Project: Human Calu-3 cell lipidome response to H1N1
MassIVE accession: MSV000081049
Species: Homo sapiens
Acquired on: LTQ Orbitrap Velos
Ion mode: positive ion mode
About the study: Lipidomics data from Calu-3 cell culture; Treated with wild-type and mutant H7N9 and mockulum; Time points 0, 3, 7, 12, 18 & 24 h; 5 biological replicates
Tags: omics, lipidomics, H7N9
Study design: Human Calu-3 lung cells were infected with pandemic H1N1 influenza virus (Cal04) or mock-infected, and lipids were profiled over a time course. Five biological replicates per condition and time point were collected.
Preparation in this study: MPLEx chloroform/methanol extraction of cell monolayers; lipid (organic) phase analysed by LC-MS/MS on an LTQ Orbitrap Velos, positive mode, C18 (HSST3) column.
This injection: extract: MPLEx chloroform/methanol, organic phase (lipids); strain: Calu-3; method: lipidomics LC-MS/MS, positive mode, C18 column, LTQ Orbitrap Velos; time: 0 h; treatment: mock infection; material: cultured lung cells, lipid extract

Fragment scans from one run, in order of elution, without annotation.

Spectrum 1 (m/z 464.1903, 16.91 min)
224.1856/0.06|238.1891/0.06|257.0258/0.18|258.0345/0.07|270.2512/0.31|302.2844/0.06|387.2593/0.07|404.0993/0.18
405.1088/0.06|407.1452/0.08|408.1312/0.40|418.2270/0.11|429.1818/0.10|434.4146/0.08|444.3995/0.06|446.2248/0.49
447.2025/1.00|455.5145/0.12

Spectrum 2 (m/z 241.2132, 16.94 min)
139.1239/0.05|157.0704/0.04|171.1838/0.03|181.2010/0.03|185.1547/0.02|191.2444/0.23|195.2379/0.08|205.2530/0.07
209.1667/1.00|223.2533/0.32

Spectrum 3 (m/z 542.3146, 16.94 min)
104.1056/0.56|146.9796/0.19|337.2687/0.08|483.2409/1.00|486.2764/0.03|542.3132/0.03

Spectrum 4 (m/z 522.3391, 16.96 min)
104.1057/0.55|105.1089/0.18|106.1089/0.02|184.0706/1.00|185.0742/0.38|186.0748/0.27|504.3278/0.16|522.3379/0.64

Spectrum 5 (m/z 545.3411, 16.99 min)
104.1056/0.38|105.1089/0.10|121.0631/0.36|133.0840/1.00|147.0782/0.15|165.0885/0.42|177.1095/0.25|184.0704/0.68
185.0741/0.22|186.0748/0.13|207.9949/0.19|209.1141/0.21|247.2021/0.42|291.2276/0.71|339.2847/0.15|403.2267/0.14
459.2415/0.40|485.1961/0.30

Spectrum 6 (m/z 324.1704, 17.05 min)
205.1876/0.06|232.1026/1.00|233.1759/0.17|260.9333/0.02|264.2078/0.07|266.2197/0.02|282.2645/0.02|288.3241/0.05
289.2169/0.04|306.3150/0.18|307.2250/0.15

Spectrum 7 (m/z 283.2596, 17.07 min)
95.0843/0.29|97.0999/0.15|107.0838/0.07|109.0998/0.28|111.1151/0.07|121.0995/0.16|123.1153/0.21|133.0842/0.09
135.1148/0.15|137.1308/0.10|149.1300/0.15|163.1457/0.07|191.0213/0.08|265.1557/0.07|267.0130/1.00|268.0126/0.18
268.9926/0.19|283.2579/0.54

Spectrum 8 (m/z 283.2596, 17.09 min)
82.0596/0.03|149.0415/0.05|155.0681/0.03|157.1419/0.06|165.1945/0.04|171.1410/0.04|177.0986/0.08|199.2449/0.05
205.1206/0.03|219.1777/0.03|223.2358/0.05|227.2517/0.04|239.0978/0.03|241.1278/0.04|247.1647/0.23|263.1304/0.03
265.1572/1.00|266.2438/0.08

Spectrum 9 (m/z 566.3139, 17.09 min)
104.1055/0.56|146.9796/0.10|361.2694/0.02|369.1638/0.02|383.2501/0.04|425.1865/0.06|505.1472/0.03|507.2397/1.00
509.0835/0.05|566.3112/0.04

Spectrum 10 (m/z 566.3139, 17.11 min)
370.8930/0.03|425.3618/0.09|461.2081/0.03|469.2781/0.03|505.2638/0.34|506.2591/0.09|507.2266/1.00|508.2638/0.07
509.1632/0.08|510.2823/0.06|511.6637/0.04|521.8063/0.05|523.2838/0.11|531.5200/0.03|535.9816/0.06|548.2631/0.32
549.4550/0.20|557.3516/0.05

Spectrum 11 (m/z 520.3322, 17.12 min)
104.1056/0.56|184.0705/1.00|258.1066/0.03|337.2690/0.03|502.3215/0.10|520.3316/0.18

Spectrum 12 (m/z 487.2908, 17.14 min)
319.1046/0.20|375.1665/1.00|431.2280/0.14

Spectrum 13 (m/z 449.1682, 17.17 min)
112.9983/0.01|147.1146/0.07|148.1180/0.05|149.1213/0.02|165.0285/0.02|177.0284/0.04|178.0321/0.02|223.0484/0.02
224.0519/0.02|225.0541/0.02|259.0094/0.12|260.0128/0.09|261.0138/0.13|336.0430/0.02|337.0455/0.02|392.1054/0.03
393.1076/0.06|449.1687/1.00

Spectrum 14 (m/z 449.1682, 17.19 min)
146.9261/0.07|223.0042/0.04|225.0909/0.04|242.9252/1.00|259.0068/0.07|273.1988/0.05|279.0920/0.07|280.1313/0.07
281.0201/0.08|335.1721/0.06|336.1128/0.09|337.0846/0.25|391.1235/0.07|392.0804/0.30|393.1016/0.60|417.1570/0.22
431.3831/0.07|449.1671/0.87

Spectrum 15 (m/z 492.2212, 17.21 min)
431.0311/0.03|432.3111/0.02|447.2849/1.00|448.1019/0.03|449.2114/0.02|464.3836/0.03|473.4543/0.02|474.4100/0.07
475.1096/0.04|483.3984/0.04

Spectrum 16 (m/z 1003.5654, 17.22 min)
90.0136/0.04|93.8920/0.04|114.1070/0.04|142.0842/0.04|157.9969/0.04|203.1772/0.10|269.2199/0.05|287.2311/0.10
312.1464/0.05|330.2745/0.11|353.9233/0.04|360.8474/0.05|361.2684/1.00|391.1133/0.05|427.7997/0.05|502.2863/0.05
773.5159/0.04|917.5729/0.06

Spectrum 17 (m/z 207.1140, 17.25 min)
91.0531/0.27|129.0682/1.00|178.0752/0.11|179.0830/0.10|192.0905/0.02|207.1139/0.79

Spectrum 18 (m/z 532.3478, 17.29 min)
104.1055/0.05|184.0704/0.04|319.1055/0.03|375.1660/1.00|431.2275/0.81|487.2889/0.28|532.3480/0.05

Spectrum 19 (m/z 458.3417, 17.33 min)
93.0691/0.02|121.0631/0.68|133.0840/0.86|147.0784/0.11|165.0885/0.78|177.1096/0.14|209.1139/0.34|227.1245/0.10
247.2019/0.25|271.1500/0.07|291.2272/0.42|315.1756/1.00|441.3135/0.07

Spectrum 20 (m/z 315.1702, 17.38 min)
117.0142/1.00|121.0109/0.02|193.0562/0.17|195.0327/0.08|297.0925/0.13

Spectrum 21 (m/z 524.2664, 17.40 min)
339.2880/0.14|401.2687/0.03|419.3583/0.03|463.2401/1.00|481.2571/0.82|505.6122/0.03|506.2642/0.50

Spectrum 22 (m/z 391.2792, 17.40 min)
91.0531/0.04|112.9983/0.04|133.0841/0.09|149.0212/1.00|161.0339/0.57|165.0296/0.03|167.0315/0.09|175.0138/0.03
177.0285/0.07|179.0442/0.23|195.1186/0.04|215.1400/0.03|223.0485/0.68|241.0587/0.10|259.0091/0.08|279.1103/0.12
297.1213/0.06|335.0395/0.53

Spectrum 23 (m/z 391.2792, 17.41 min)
133.0929/0.06|148.9540/0.56|161.0755/0.07|166.9696/0.12|177.0768/0.03|195.1803/0.24|223.1605/0.12|261.1318/0.14
279.1335/0.75|285.3188/0.10|303.2410/0.03|306.0949/0.02|309.1407/0.03|329.3142/0.05|335.0205/1.00|336.0834/0.07
355.2452/0.03|373.2730/0.16

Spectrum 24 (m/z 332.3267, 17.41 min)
91.0531/0.03|119.0840/1.00|136.1101/0.03|212.2341/0.24|214.2496/0.03|332.3264/0.47

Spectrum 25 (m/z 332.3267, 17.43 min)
119.0362/0.73|136.1620/0.02|212.2153/1.00|214.2233/0.23|240.2481/0.02|290.2334/0.09|314.1611/0.03|315.2939/0.03

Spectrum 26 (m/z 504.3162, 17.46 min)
98.9807/0.04|116.0451/0.04|136.9382/0.04|204.1781/0.05|269.2143/0.05|330.2789/0.05|331.2769/0.06|332.2810/0.08
361.2699/0.16|362.2724/0.21|363.2745/1.00|375.1664/0.38|431.2274/0.46|487.2906/0.26

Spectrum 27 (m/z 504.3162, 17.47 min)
361.2677/0.05|362.3428/0.04|363.2491/0.18|443.2207/0.04|484.3454/0.03|486.3027/0.82|487.2975/1.00

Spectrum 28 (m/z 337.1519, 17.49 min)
125.1039/0.05|131.0557/0.07|177.2083/0.05|193.2478/0.05|207.1959/0.08|215.1994/0.07|217.1842/0.07|233.0958/0.09
245.2499/0.11|259.2796/0.12|261.2938/0.08|277.3222/0.07|279.2579/0.11|292.9980/0.12|305.2706/0.10|307.2551/0.05
309.3228/0.11|319.3261/1.00

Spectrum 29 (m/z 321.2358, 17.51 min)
85.0983/0.06|149.1590/0.21|191.1375/0.06|209.0291/0.24|210.9438/0.35|217.1035/0.28|219.1873/0.07|223.0280/0.06
237.2487/0.10|243.1199/0.16|249.1844/0.09|261.0674/0.19|265.1681/0.18|279.0970/0.06|285.2122/0.16|286.1351/0.06
303.1815/1.00|304.2864/0.24

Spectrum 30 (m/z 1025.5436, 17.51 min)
261.9681/0.07|274.9517/0.23|292.9618/0.19|299.9854/0.14|317.9933/0.19|330.9768/0.20|348.9880/0.10|361.2685/0.18
463.2026/0.70|481.2235/1.00|524.2603/0.28|561.1789/0.47|586.2069/0.25|604.2228/0.27|617.2028/0.59|635.2121/0.13
903.4252/0.75|921.4374/0.19

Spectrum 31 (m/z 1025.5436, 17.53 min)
463.2898/0.05|481.2405/0.04|524.2408/0.61|546.2848/0.07|547.2543/0.03|548.3889/0.04|586.2817/0.07|647.2095/0.08
903.5297/0.67|921.6438/0.06|938.4481/0.03|963.6493/0.07|964.5441/1.00|965.3854/0.09|982.5524/0.08|1006.9268/0.05
1007.8223/0.05|1025.5294/0.05

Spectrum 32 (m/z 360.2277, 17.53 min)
91.0531/0.20|111.0774/0.06|117.0687/0.08|119.0839/1.00|153.0884/0.10|229.9194/0.22|237.9168/0.08|239.9159/0.10
240.2648/0.12|267.9371/0.13|268.2971/0.13|282.1152/0.12|283.9026/0.07|304.9382/0.11|320.8499/0.39|330.8438/0.10
352.1037/0.07|354.7292/0.06

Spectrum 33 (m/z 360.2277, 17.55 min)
165.0876/0.08|193.1485/0.09|221.0669/0.08|230.1047/0.13|240.2994/0.19|249.0996/0.13|255.2553/0.08|282.1524/0.14
297.1059/0.20|302.3671/0.11|304.1902/0.18|315.1742/0.51|316.1258/0.12|325.1132/0.78|339.1952/0.08|342.1515/0.88
343.0890/1.00|343.8774/0.12

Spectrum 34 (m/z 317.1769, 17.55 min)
91.0531/0.12|92.0565/0.09|106.0849/0.05|117.0684/0.87|118.0717/1.00|119.0750/0.29|255.2286/0.02

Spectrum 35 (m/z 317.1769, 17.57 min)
106.1350/0.03|117.0547/0.93|118.0511/1.00|119.1000/0.31|193.1012/0.08|194.1193/0.14|195.1149/0.24|196.0657/0.05
197.1432/0.04|261.3160/0.03|271.3006/0.03|297.3080/0.03|299.2095/0.39|300.1192/0.04

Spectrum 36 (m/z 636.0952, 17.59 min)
101.8787/0.14|119.0885/0.19|121.8332/0.17|125.1227/0.18|133.0839/0.22|144.8912/0.20|155.1154/0.17|184.0710/1.00
365.0912/0.20|466.3509/0.21|473.3022/0.43|481.2152/0.19|501.2182/0.27|573.0629/0.84|629.1174/0.16

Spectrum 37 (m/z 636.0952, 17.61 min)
252.1986/0.03|325.2222/0.03|368.3187/0.03|489.2153/0.03|521.1200/0.04|522.5258/0.03|529.9123/0.05|573.2393/0.07
575.2025/0.13|576.0805/0.09|580.3254/0.05|592.2684/0.04|601.0909/0.96|606.3689/0.05|609.6309/0.04|617.7123/0.15
618.6180/0.74|619.2618/1.00

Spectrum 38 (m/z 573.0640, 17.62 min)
104.1057/0.23|105.0437/0.02|105.1088/0.06|109.0634/1.00|127.0736/0.22|133.0838/0.07|158.0640/0.02|167.9769/0.09
184.0706/0.41|185.0742/0.12|185.9858/0.04|186.0750/0.09|278.8631/0.02|283.2591/0.03|511.2141/0.06|517.0340/0.11
554.3421/0.03|573.0633/0.50

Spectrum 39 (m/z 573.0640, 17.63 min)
423.4957/0.07|426.3708/0.07|443.2245/0.08|444.4153/0.07|468.5197/0.09|480.9500/0.09|493.3795/0.08|499.3326/0.10
510.3960/0.09|511.3279/0.28|512.3331/0.11|513.2973/0.15|514.2715/0.10|517.1240/0.10|527.4932/0.08|554.3807/0.62
555.4251/1.00|556.4261/0.20

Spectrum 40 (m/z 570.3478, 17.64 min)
104.1056/0.48|133.0841/0.07|177.1096/0.02|184.0705/1.00|258.1063/0.03|552.3361/0.08|570.3463/0.12

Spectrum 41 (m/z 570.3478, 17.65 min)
184.0354/0.20|371.2953/0.02|552.4115/1.00|553.4589/0.81|561.7901/0.02

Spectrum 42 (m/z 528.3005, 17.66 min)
91.0531/0.16|93.0687/0.25|95.0844/0.22|105.0685/0.14|107.0842/0.16|109.0998/0.10|117.0683/0.10|119.0840/0.19
121.0995/0.15|131.0838/0.13|133.0993/0.14|135.1150/0.10|145.0992/0.11|147.1146/0.08|159.1146/0.06|161.1303/0.05
356.2909/0.06|387.2842/1.00

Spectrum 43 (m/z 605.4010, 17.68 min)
95.0843/1.00|97.0999/0.70|104.1056/0.15|109.0997/0.70|111.1153/0.40|121.0995/0.49|123.1150/0.48|133.0840/0.29
135.1147/0.42|137.1306/0.20|149.1303/0.19|163.1454/0.12|165.1614/0.17|247.2382/0.28|265.2486/0.87|267.2641/0.38
305.2421/0.12|306.2475/0.19

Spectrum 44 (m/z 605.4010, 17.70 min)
265.3350/0.07|428.3055/0.04|439.8489/0.03|441.4070/0.04|442.4778/0.12|483.3427/0.06|509.3017/0.04|531.7538/0.04
544.3286/0.03|545.2468/0.09|546.3374/0.13|547.3984/1.00|548.3923/0.03|569.4182/0.07|570.4211/0.05|578.6064/0.04
587.2715/0.13|588.4672/0.78

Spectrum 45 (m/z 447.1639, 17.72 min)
147.0185/0.01|147.1148/0.06|159.0782/0.01|161.0339/0.33|165.0294/0.01|177.0284/0.04|179.0442/0.11|181.0983/0.01
215.1394/0.03|223.0484/0.04|240.9996/0.01|241.0588/0.03|259.0094/0.18|271.2029/0.02|279.1100/0.04|335.0397/0.24
391.1017/0.29|447.1629/1.00

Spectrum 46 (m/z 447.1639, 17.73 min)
223.0241/0.02|259.0374/0.04|279.1676/0.03|327.1751/0.04|335.0617/0.15|391.0877/1.00|429.1343/0.04|447.1649/0.35

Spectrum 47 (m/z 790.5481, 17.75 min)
265.2158/0.03|379.2802/0.03|604.7187/0.02|605.6348/1.00|699.1237/0.02|701.9365/0.03|705.3235/0.04|729.3069/0.03
730.3822/0.05|734.7079/0.03|746.0568/0.03|768.6310/0.05|771.5770/0.03|772.4565/0.09|773.6438/0.38|774.5973/0.04
780.8943/0.05|790.5526/0.15

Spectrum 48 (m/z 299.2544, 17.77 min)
111.1445/0.04|153.1902/0.03|157.0296/0.06|171.1289/0.05|183.1230/0.05|185.1570/0.07|193.0687/0.03|197.0586/0.08
199.0786/0.09|211.1545/0.08|221.2007/0.04|225.1266/0.10|239.0682/0.05|245.2317/0.11|256.0647/0.03|263.2673/0.87
281.1702/1.00|282.2796/0.04

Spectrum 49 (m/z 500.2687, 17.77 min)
120.9645/0.06|145.9957/0.03|164.0057/0.02|176.9896/0.02|194.9999/0.05|337.2690/0.16|359.2504/0.03|377.2605/0.04
439.2151/0.14|457.2260/1.00|500.2672/0.03

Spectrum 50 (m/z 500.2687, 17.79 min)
439.2076/1.00|444.2174/0.03|457.2113/0.83|482.2195/0.17|483.2611/0.04

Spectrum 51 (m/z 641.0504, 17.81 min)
437.3344/0.15|484.4128/0.13|490.0765/0.14|505.4220/0.18|517.5353/0.21|524.5082/0.15|559.1844/0.17|580.3060/0.28
581.2391/1.00|582.4868/0.18|583.3664/0.17|584.3961/0.62|597.1685/0.33|597.9735/0.13|622.6075/0.48|623.3586/0.44
624.5712/0.18|631.8567/0.27

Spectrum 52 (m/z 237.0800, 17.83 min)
116.9664/0.78|117.0683/0.02|134.9767/0.10|152.9870/0.03|195.0332/1.00|237.0802/0.07

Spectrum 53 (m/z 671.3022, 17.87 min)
573.5468/0.02|597.3124/0.25|610.0715/0.02|611.2020/0.02|615.3517/0.11|653.3248/1.00|654.0872/0.05

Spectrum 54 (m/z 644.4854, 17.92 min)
97.0996/0.05|104.1059/0.04|113.1309/0.03|117.0896/0.12|131.0681/0.05|133.0840/1.00|177.1092/0.15|194.2022/0.03
198.9668/0.02|269.0852/0.02|341.8521/0.03|425.9844/0.03|450.7397/0.02|512.7187/0.02|523.0600/0.02|630.8250/0.03

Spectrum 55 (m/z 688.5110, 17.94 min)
94.0371/0.04|111.1150/0.06|117.0892/0.06|133.0840/1.00|177.1091/0.28|249.2621/0.04|304.7683/0.04|335.7505/0.04
472.5373/0.04|480.7014/0.04|672.8405/0.04

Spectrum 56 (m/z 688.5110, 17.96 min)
257.2849/0.03|301.2396/0.03|359.1529/0.02|432.4802/0.03|433.3172/0.05|501.4004/0.02|503.3420/0.10|542.3910/0.03
603.2064/0.04|627.2166/0.03|628.2388/0.03|645.2089/0.04|653.4501/0.03|656.2525/0.02|670.7704/0.12|671.5290/1.00
672.4304/0.02|679.5276/0.07

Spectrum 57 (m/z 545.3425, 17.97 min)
104.1057/0.62|105.1087/0.06|135.9055/0.05|184.0704/1.00|185.0740/0.22|211.1092/0.04|317.3707/0.04|357.4347/0.06
376.0488/0.05|395.4294/0.04|417.1129/0.05|527.3247/0.07|545.3401/0.13

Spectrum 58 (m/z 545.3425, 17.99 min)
183.9718/0.25|329.2453/0.04|342.1123/0.04|369.3658/0.04|433.1413/0.07|441.3498/0.17|443.9332/0.06|459.3016/0.10
460.9031/0.07|464.2329/0.04|485.3232/0.41|486.3300/0.05|487.1424/0.07|501.5254/0.06|513.2474/0.04|526.3448/0.43
527.3386/1.00|528.2001/0.22

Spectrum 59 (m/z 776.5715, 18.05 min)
433.7897/0.07|459.2623/0.06|481.0155/0.09|515.4557/0.06|591.4479/1.00|592.2010/0.34|648.2528/0.10|691.3452/0.15
692.1357/0.06|714.9414/0.06|717.2163/0.06|732.4591/0.10|733.2832/0.07|739.9005/0.10|749.3110/0.09|754.2072/0.07
758.5420/0.44|759.4960/0.46

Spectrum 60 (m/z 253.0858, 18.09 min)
123.1367/0.04|137.1221/0.04|141.0964/0.03|149.1112/0.03|165.0909/0.06|169.1975/0.08|175.0082/0.06|177.0222/0.05
181.1575/0.03|183.1894/0.04|192.9900/0.31|194.9776/0.50|197.2119/0.05|207.1861/0.23|210.9900/0.61|217.2374/0.19
235.1705/1.00|236.1354/0.03

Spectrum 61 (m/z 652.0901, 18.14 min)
93.8806/0.06|115.0738/0.55|117.1424/0.04|125.0567/0.06|133.0842/0.08|138.8628/0.05|143.0681/1.00|153.9010/0.05
157.8922/0.05|171.0628/0.17|184.0704/0.39|254.1856/0.05|266.8937/0.04|349.0363/0.05|399.8627/0.06|453.4135/0.06
526.5735/0.04|612.1521/0.06

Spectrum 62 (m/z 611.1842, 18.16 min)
117.0084/1.00|147.0185/0.09|149.0422/0.08|161.0339/0.49|179.0443/0.41|211.0489/0.07|221.0811/0.13|259.0097/0.30
285.0052/0.10|311.0396/0.15|341.0508/0.14|353.1832/0.11|355.0652/0.28|356.0658/0.42|375.0108/0.21|405.0211/0.29
433.1477/0.15|447.1630/0.54

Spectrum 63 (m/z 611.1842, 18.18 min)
161.0431/0.06|259.0020/0.03|311.0146/0.04|341.0967/0.04|353.1989/0.04|355.0442/0.22|356.0710/0.36|372.1922/0.02
374.9825/0.09|405.0238/1.00|433.2895/0.12|447.2631/0.22|550.3693/0.02|551.3855/0.04|555.2215/0.09|579.2372/0.03
581.1764/0.05|593.3498/0.09

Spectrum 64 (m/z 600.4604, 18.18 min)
97.1001/0.04|104.1057/0.05|117.0894/0.12|131.0680/0.04|133.0840/1.00|177.1095/0.20|203.0049/0.21|206.0512/0.04
262.0775/0.08|364.1705/0.03|459.2411/0.03

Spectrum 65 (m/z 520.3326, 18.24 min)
104.1056/0.45|184.0705/1.00|258.1065/0.02|337.2692/0.02|502.3212/0.09|520.3314/0.16

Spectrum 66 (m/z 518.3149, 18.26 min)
104.1057/0.03|146.9797/0.71|313.2693/0.40|335.2505/0.03|459.2418/1.00|518.3127/0.32

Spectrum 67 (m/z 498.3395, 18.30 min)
104.1056/0.04|184.0704/1.00|185.0740/0.40|186.0747/0.31|365.0155/0.05|366.0160/0.02|480.3272/0.04|498.3366/0.06

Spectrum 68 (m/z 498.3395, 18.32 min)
184.0154/0.54|184.9928/0.28|185.9944/0.21|478.4326/0.03|480.3709/1.00|481.3842/0.08

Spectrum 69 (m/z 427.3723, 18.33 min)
91.0527/0.04|95.0842/0.13|97.1001/0.02|101.0583/0.72|105.0320/0.13|105.0686/0.04|109.0996/0.08|111.0424/1.00
117.0686/0.02|123.1151/0.05|129.0527/0.38|147.0629/0.06|193.0971/0.03|314.9883/0.05|371.0482/0.02

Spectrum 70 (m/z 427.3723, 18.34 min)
111.0516/0.04|128.9702/0.14|141.0499/0.03|185.0552/0.03|269.1104/1.00|269.7285/0.03|287.1667/0.19|299.2595/0.03
307.1313/0.04|367.2163/0.04|371.0054/0.05|409.1963/0.08|410.1768/0.05|418.4023/0.02

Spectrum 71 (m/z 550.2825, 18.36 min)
365.3562/0.03|427.3615/0.04|489.2463/1.00|490.3083/0.06|494.2217/0.02|507.2575/0.84|508.3524/0.05|509.1504/0.04
518.4340/0.12|532.3207/0.29|533.2811/0.06|541.7532/0.05

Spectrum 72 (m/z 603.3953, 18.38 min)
95.0843/0.08|97.1001/0.07|104.1056/0.07|123.1157/0.05|135.1159/0.06|136.8615/0.05|146.9794/0.42|162.0891/0.05
168.8477/0.05|183.9559/0.04|203.0037/0.11|262.0785/0.18|313.2704/0.19|324.7246/0.05|348.3078/0.05|459.2419/1.00
518.3129/0.86|598.9084/0.05

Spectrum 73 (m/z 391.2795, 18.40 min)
149.0212/1.00|161.0339/0.27|167.0316/0.08|179.0441/0.08|241.0591/0.02|335.0400/0.12

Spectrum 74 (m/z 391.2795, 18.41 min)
113.0489/0.33|148.9597/0.85|160.9671/0.02|166.9572/0.18|261.0337/0.29|279.0672/1.00|331.1214/0.03|335.0367/0.09
373.3400/0.13|374.1072/0.04
